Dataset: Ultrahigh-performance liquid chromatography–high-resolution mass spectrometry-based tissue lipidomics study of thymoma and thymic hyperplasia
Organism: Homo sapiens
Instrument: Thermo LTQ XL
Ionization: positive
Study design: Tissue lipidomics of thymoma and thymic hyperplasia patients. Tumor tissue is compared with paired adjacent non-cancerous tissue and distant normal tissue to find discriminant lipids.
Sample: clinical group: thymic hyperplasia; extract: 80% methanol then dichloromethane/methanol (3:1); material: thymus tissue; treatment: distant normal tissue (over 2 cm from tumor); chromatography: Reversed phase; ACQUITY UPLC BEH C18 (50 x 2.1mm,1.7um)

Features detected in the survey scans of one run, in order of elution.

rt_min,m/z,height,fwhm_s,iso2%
6.89,100.512,5.4e3,7,-
6.89,909.545,3.0e3,9,-
6.91,524.502,4.7e3,12,-
6.91,209.154,3.5e3,59,-
6.91,438.465,2.9e3,17,-
6.93,385.340,4.6e3,27,-
6.93,272.938,3.2e3,31,-
6.93,139.058,2.5e3,33,-
6.94,758.502,3.9e3,12,-
6.96,690.541,6.7e3,15,-
6.96,818.604,3.1e3,9,-
6.96,322.238,2.5e3,14,-
6.98,160.181,3.3e3,29,-
6.98,339.334,3.2e3,20,-
6.99,161.071,4.9e3,47,-
6.99,186.149,3.1e3,44,-
6.99,384.382,2.8e3,13,-
6.99,453.387,2.8e3,47,-
7.01,877.904,1.2e4,13,-
7.01,200.126,6.5e3,21,-
7.01,429.424,4.8e3,18,-
7.03,384.364,7.7e3,5,-
7.03,760.595,5.3e3,14,-
7.03,429.368,3.4e3,31,-
7.03,213.005,3.2e3,28,-
7.05,429.417,1.0e4,42,-
7.05,429.392,9.7e3,8,-
7.05,785.612,4.0e3,7,-
7.06,758.527,5.3e3,9,-
7.06,232.049,3.1e3,74,-
7.08,720.553,2.3e4,13,9
7.08,717.589,1.6e4,13,-
7.08,338.331,5.7e3,13,-
7.10,133.105,3.9e3,25,-
7.10,146.117,3.7e3,15,-
7.10,717.560,3.3e3,28,-
7.10,806.565,2.9e3,21,-
7.13,774.542,1.0e4,11,-
7.13,784.621,3.6e3,10,-
7.13,966.124,2.9e3,6,-
7.13,759.541,2.8e3,12,-
7.15,113.071,3.5e3,94,-
7.15,284.295,3.1e3,77,-
7.15,296.258,2.9e3,10,-
7.15,284.331,2.7e3,30,-
7.15,307.055,2.6e3,42,-
7.16,384.338,1.0e4,11,-
7.16,676.679,3.2e3,9,-
7.16,430.397,3.0e3,16,-
7.18,716.556,7.3e3,24,-
7.18,762.527,4.5e3,14,-
7.18,781.637,2.6e3,38,-
7.20,742.537,3.8e4,11,7
7.20,792.588,2.9e4,15,12
7.20,242.175,7.2e3,53,-
7.20,134.987,6.5e3,11,-
7.20,761.587,4.7e3,8,-
7.20,716.568,3.0e3,16,-
7.22,880.589,3.5e3,7,-
7.22,137.071,2.5e3,28,-
7.23,746.568,1.3e4,13,-
7.23,812.541,6.2e3,20,-
7.23,131.118,4.1e3,11,-
7.23,239.147,3.1e3,48,-
7.25,452.383,1.0e4,78,-
7.25,796.583,8.8e3,13,-
7.25,692.557,3.3e3,16,-
7.27,438.466,1.2e4,10,-
7.28,610.210,9.7e3,9,-
7.28,610.169,8.4e3,10,-
7.28,611.207,6.6e3,8,-
7.28,812.605,3.9e3,33,-
7.28,385.363,3.6e3,16,-
7.28,362.326,2.8e3,7,-
7.30,384.336,1.2e4,34,-
7.30,611.170,5.5e3,9,-
7.30,611.163,5.4e3,9,-
7.30,615.176,4.0e3,10,-
7.32,485.466,7.5e3,64,-
7.32,638.214,4.5e3,11,-
7.32,797.587,4.5e3,16,-
7.34,614.176,1.7e4,10,-
7.37,568.565,9.6e3,10,-
7.37,200.128,6.4e3,24,-
7.39,157.133,5.5e3,37,-
7.39,385.340,3.9e3,24,-
7.41,102.129,8.8e3,7,-
7.41,904.604,4.8e3,9,-
7.41,117.138,3.5e3,101,-
7.44,429.378,6.0e3,13,-
7.44,786.601,4.5e3,17,-
7.44,102.131,3.7e3,14,-
7.44,706.538,2.6e3,13,-
7.46,742.543,8.6e3,4,-
7.46,200.127,7.1e3,7,-
7.46,521.583,3.9e3,36,-
7.46,531.496,3.5e3,6,-
7.46,764.555,3.5e3,19,-
7.46,429.367,3.5e3,27,-
7.46,966.116,3.4e3,12,-
7.46,190.105,2.9e3,24,-
7.46,130.122,2.8e3,55,-
7.47,862.580,3.2e3,11,-
7.49,174.055,2.8e3,27,-
7.51,384.330,8.0e3,8,-
7.51,176.107,3.7e3,34,-
7.53,742.600,6.1e3,16,-
7.53,158.118,3.1e3,44,-
7.53,766.550,2.9e3,13,-
7.53,339.337,2.9e3,12,-
7.53,429.435,2.8e3,11,-
7.54,429.385,6.3e3,15,-
7.56,788.543,4.2e4,18,-
7.56,338.333,5.1e3,27,-
7.56,117.102,3.5e3,87,-
7.56,790.559,3.1e3,20,-
7.58,198.255,9.9e3,17,-
7.58,523.526,5.4e3,7,-
7.58,780.632,4.5e3,38,-
7.60,522.523,9.4e3,9,-
7.60,718.575,3.7e3,18,-
7.60,758.590,3.5e3,11,-
7.60,300.202,2.9e3,54,-
7.61,429.392,1.6e4,11,-
7.61,384.336,1.5e4,21,-
7.61,767.685,9.0e3,10,-
7.61,774.590,4.3e3,18,-
7.61,428.384,3.8e3,106,-
7.61,453.388,2.7e3,30,-
7.63,520.580,1.1e4,31,-
7.63,338.329,7.6e3,6,-
7.63,746.507,6.7e3,10,-
7.63,572.441,4.9e3,17,-
7.63,212.149,3.7e3,14,-
7.65,772.584,3.8e4,15,-
7.65,384.371,4.8e3,25,-
7.65,385.360,3.8e3,56,-
7.65,384.384,3.1e3,17,-
7.65,385.363,3.0e3,6,-
7.66,429.416,1.2e4,28,-
7.66,384.337,1.2e4,23,-
7.66,724.501,4.6e3,16,-
7.66,812.605,4.5e3,16,-
7.66,674.510,3.9e3,19,-
7.66,789.666,3.7e3,21,-
7.66,509.584,3.3e3,12,-
7.66,362.151,2.5e3,43,-
7.68,743.547,5.6e3,8,-
7.68,209.154,4.5e3,9,-
7.68,781.637,2.7e3,18,-
7.68,315.483,2.5e3,7,-
7.68,310.311,2.5e3,24,-
7.70,834.599,3.1e4,12,13
7.70,773.587,1.4e4,16,-
7.70,200.129,7.4e3,17,-
7.70,508.580,5.8e3,15,-
7.70,236.113,5.4e3,38,-
7.70,800.506,3.7e3,51,-
7.70,966.157,3.2e3,7,-
7.71,810.599,3.3e4,17,-
7.71,339.331,2.9e3,26,-
7.71,174.055,2.9e3,16,-
7.73,906.607,4.4e3,11,-
7.73,273.494,3.9e3,49,-
7.73,473.397,3.7e3,7,-
7.73,270.207,3.4e3,32,-
7.73,192.138,2.8e3,55,-
7.73,775.553,2.7e3,8,-
7.75,218.139,4.8e3,28,-
7.75,307.055,2.8e3,32,-
7.77,811.602,1.5e4,19,-
7.77,772.523,3.1e3,15,-
7.78,1046.792,1.9e4,13,24
7.78,685.434,1.1e4,12,-
7.78,1000.787,7.6e3,13,-
7.78,338.331,6.7e3,11,-
7.78,731.490,6.6e3,12,-
7.78,200.130,5.9e3,4,-
7.78,777.561,4.2e3,22,-
7.78,265.144,3.7e3,22,-
7.78,786.602,3.6e3,7,-
7.78,338.318,2.6e3,18,-
7.80,736.542,2.0e4,12,18
7.80,764.572,1.5e4,11,-
7.80,582.508,1.5e4,12,-
7.80,551.298,4.8e3,6,-
7.80,384.330,4.7e3,21,-
7.80,721.507,2.8e3,11,-
7.80,820.621,2.8e3,19,-
7.80,1068.774,2.8e3,13,-
7.82,701.409,8.2e3,9,-
7.82,1091.850,8.0e3,13,35
7.82,610.538,4.6e3,11,-
7.82,722.526,4.5e3,12,-
7.82,851.546,3.7e3,11,-
7.82,734.525,3.3e3,9,-
7.83,198.256,9.2e3,18,-
7.83,742.547,6.9e3,5,-
7.83,607.375,5.1e3,9,-
7.83,836.617,4.3e3,17,-
7.83,722.498,3.2e3,9,-
7.83,708.574,2.7e3,10,-
7.85,694.496,4.4e3,11,-
7.85,180.081,3.6e3,62,-
7.85,966.182,3.4e3,12,-
7.87,265.196,5.0e3,43,-
7.87,124.039,3.9e3,16,-
7.87,284.332,2.8e3,33,-
7.88,776.557,8.6e3,29,-
7.90,393.291,3.5e3,28,-
7.90,721.645,3.1e3,41,-
7.92,744.608,5.7e3,8,-
7.92,146.118,2.8e3,14,-
7.92,146.081,2.6e3,18,-
7.95,274.018,3.2e3,61,-
7.95,302.306,2.9e3,13,-
7.95,428.389,2.7e3,14,-
7.97,384.324,5.5e3,18,-
7.97,102.131,4.5e3,11,-
7.99,636.555,5.8e3,18,-
8.00,436.350,2.7e3,9,-
8.00,551.306,2.6e3,12,-
8.02,145.017,2.6e3,94,-
8.04,583.577,2.6e4,10,9
8.04,520.507,1.2e4,13,-
8.04,722.509,9.3e3,12,-
8.04,752.559,6.6e3,18,-
8.04,700.552,5.5e3,7,-
8.04,384.378,3.9e3,12,-
8.05,200.127,6.7e3,16,-
8.05,429.377,4.2e3,19,-
8.07,560.500,5.9e3,11,-
8.07,921.858,5.4e3,13,-
8.07,160.181,3.3e3,55,-
8.07,495.235,2.7e3,18,-
8.09,767.685,1.7e4,27,-
8.09,198.255,1.1e4,10,-
8.09,734.528,7.5e3,7,-
8.09,734.654,3.9e3,9,-
8.09,352.321,2.9e3,52,-
8.09,738.583,2.9e3,16,-
8.09,538.533,2.8e3,15,-
8.09,816.494,2.6e3,13,-
8.12,183.645,4.6e3,15,-
8.12,784.478,3.2e3,12,-
8.12,294.983,3.2e3,9,-
8.12,818.519,3.2e3,10,-
8.12,300.202,3.0e3,46,-
8.14,429.394,1.7e4,13,-
8.14,384.356,1.6e4,17,-
8.14,429.416,1.5e4,66,-
8.14,756.550,8.9e3,13,-
8.14,609.527,6.5e3,20,-
8.14,815.561,4.3e3,18,-
8.14,429.376,4.3e3,13,-
8.14,780.588,2.7e3,12,-
8.16,385.341,6.2e3,13,-
8.16,386.762,3.8e3,13,-
8.16,110.008,3.2e3,11,-
8.16,272.938,2.6e3,15,-
8.17,734.598,2.4e4,10,22
8.17,734.541,1.6e4,14,21
8.17,735.600,1.1e4,9,-
8.17,734.518,7.3e3,14,-
8.17,768.700,5.0e3,13,-
8.17,850.537,3.8e3,16,-
8.17,851.548,3.3e3,19,-
8.17,772.522,3.2e3,16,-
8.17,334.112,2.9e3,54,-
8.17,767.574,2.7e3,5,-
8.19,283.019,5.1e3,30,-
8.19,429.367,4.3e3,32,-
8.19,790.671,3.6e3,23,-
8.20,520.508,4.8e3,10,-
8.20,734.644,4.6e3,15,-
8.20,384.374,3.5e3,14,-
8.20,312.017,2.8e3,18,-
8.20,711.521,2.6e3,8,-
8.22,792.552,1.4e4,13,-
8.22,209.154,5.4e3,16,-
8.22,768.552,5.3e3,15,-
8.22,660.639,4.0e3,46,-
8.22,756.588,3.6e3,13,-
8.22,176.107,3.5e3,22,-
8.22,764.577,2.6e3,9,-
8.24,384.339,1.4e4,9,-
8.24,236.113,6.7e3,43,-
8.24,783.569,6.3e3,17,-
8.24,399.769,5.5e3,15,-
8.24,876.552,5.4e3,17,-
8.24,769.692,3.8e3,18,-
8.24,748.526,3.4e3,16,-
8.24,339.335,3.1e3,17,-
8.25,338.321,6.3e3,16,-
8.25,734.529,5.9e3,7,-
8.25,429.383,4.6e3,28,-
8.25,139.058,2.5e3,13,-
8.27,564.534,1.3e4,12,-
8.27,761.556,1.3e4,11,-
8.27,814.557,7.0e3,26,-
8.27,190.149,6.4e3,18,-
8.27,761.522,4.2e3,16,-
8.27,844.534,4.1e3,18,-
8.27,232.050,3.9e3,41,-
8.27,213.005,2.7e3,15,-
8.27,1048.801,2.7e3,11,-
8.27,338.316,2.7e3,10,-
8.29,782.566,1.7e4,18,-
8.29,384.336,1.4e4,23,-
8.29,338.332,1.1e4,5,-
8.29,789.666,7.5e3,23,-
8.29,273.494,5.0e3,22,-
8.29,384.317,3.2e3,22,-
8.29,190.400,3.2e3,13,-
8.29,772.594,3.1e3,8,-
8.29,432.237,2.9e3,27,-
8.29,504.381,2.9e3,7,-
8.29,944.540,2.8e3,13,-
8.30,760.558,2.8e4,13,14
8.30,760.680,4.7e3,15,-
8.30,764.594,4.6e3,20,-
8.30,777.562,2.9e3,12,-
8.32,760.611,3.6e4,17,-
8.32,813.608,1.3e4,16,-
8.32,811.569,5.2e3,7,-
8.32,760.690,4.8e3,16,-
8.32,284.295,3.9e3,74,-
8.32,684.203,2.5e3,17,-
8.34,810.630,1.1e4,13,-
8.34,124.039,3.5e3,43,-
8.34,761.503,3.4e3,10,-
8.34,848.558,2.8e3,22,-
8.34,445.400,2.6e3,13,-
8.35,760.541,6.3e3,12,-
8.35,800.507,4.9e3,45,-
8.35,783.636,4.5e3,16,-
8.35,428.384,4.2e3,47,-
8.35,760.706,4.1e3,10,-
8.35,128.070,2.7e3,36,-
8.37,836.615,3.5e4,14,-
8.37,757.621,1.9e4,14,-
8.37,734.551,8.7e3,12,-
8.37,338.327,8.2e3,31,-
8.37,835.821,6.9e3,9,-
8.37,174.055,3.6e3,81,-
8.37,362.151,3.5e3,7,-
8.37,274.018,3.2e3,119,-
8.37,100.075,3.0e3,22,-
8.37,431.383,2.8e3,25,-
8.37,198.335,2.8e3,10,-
8.39,662.571,2.5e4,14,11
8.39,198.255,1.2e4,6,-
8.39,639.494,6.6e3,9,-
8.39,640.498,4.4e3,8,-
8.39,808.583,3.2e3,23,-
8.39,286.238,3.1e3,54,-
8.39,218.061,3.0e3,25,-
8.40,385.342,5.8e3,10,-
8.40,655.468,5.2e3,10,-
8.40,832.580,3.6e3,16,-
8.40,385.363,2.9e3,19,-
8.40,739.545,2.8e3,12,-
8.42,837.617,1.4e4,14,-
8.42,200.129,8.3e3,32,-
8.43,384.370,6.5e3,20,-
8.43,139.123,4.3e3,12,-
8.43,612.189,2.9e3,24,-
8.43,516.426,2.5e3,6,-
8.45,637.559,3.3e3,9,-
8.45,331.340,3.1e3,60,-
8.47,126.055,6.7e3,21,-
8.47,429.427,6.4e3,17,-
8.47,209.096,3.4e3,31,-
8.49,608.524,3.6e4,13,8
8.49,178.037,4.7e3,35,-
8.49,334.112,3.1e3,37,-
8.50,636.556,1.1e4,11,-
8.50,796.619,3.9e3,16,-
8.52,809.651,3.9e3,34,-
8.52,613.479,3.0e3,14,-
8.54,198.258,1.2e4,13,-
8.54,380.316,3.0e3,68,-
8.54,146.117,2.6e3,16,-
8.55,782.577,3.9e3,16,-
8.55,115.086,2.7e3,21,-
8.55,312.363,2.5e3,21,-
8.57,160.181,3.5e3,49,-
8.59,795.607,4.3e3,16,-
8.59,111.055,2.9e3,31,-
8.60,734.540,5.1e3,10,-
8.60,734.608,4.7e3,12,-
8.60,428.391,4.1e3,25,-
8.60,485.470,3.6e3,7,-
8.62,756.589,6.6e3,18,-
8.62,844.542,3.1e3,7,-
8.64,338.323,6.3e3,13,-
8.64,194.060,5.1e3,115,-
8.64,178.159,2.9e3,59,-
8.64,145.017,2.8e3,20,-
8.64,270.206,2.7e3,12,-
